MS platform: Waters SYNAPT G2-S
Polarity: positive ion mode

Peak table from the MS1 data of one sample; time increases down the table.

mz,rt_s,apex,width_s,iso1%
401.140,214,2.4e3,26,-
170.060,219,3.0e4,12,-
133.101,219,4.0e3,17,-
205.085,219,3.1e3,26,-
115.054,219,2.2e3,29,-
483.145,223,3.7e4,22,24
130.065,223,1.6e4,22,-
267.121,223,1.3e4,17,-
383.130,223,1.3e4,22,-
207.101,223,6.1e3,17,-
249.111,223,5.4e3,29,-
738.397,223,4.4e3,17,-
231.100,223,2.8e3,64,-
165.054,223,2.5e3,29,-
471.218,223,1.8e3,21,-
233.117,227,2.3e4,17,-
681.891,227,1.5e4,17,-
682.090,227,1.4e4,17,-
137.060,227,1.2e4,17,-
681.690,227,1.1e4,17,-
251.126,227,8.7e3,24,-
682.488,227,7.0e3,12,-
703.091,227,6.9e3,17,-
189.091,227,5.7e3,17,-
703.290,227,5.6e3,17,-
702.889,227,5.1e3,17,-
273.110,227,2.4e3,13,-
131.049,231,1.2e4,29,-
103.054,231,7.0e3,21,-
425.142,231,7.0e3,17,-
481.129,231,6.8e3,17,-
704.895,231,6.2e3,12,-
269.135,231,4.5e3,38,-
704.695,231,4.2e3,12,-
271.152,231,3.3e3,29,-
423.126,231,2.7e3,21,-
407.131,236,3.8e3,21,-
358.221,236,3.4e3,24,-
199.021,236,3.0e3,16,-
326.196,236,2.6e3,36,-
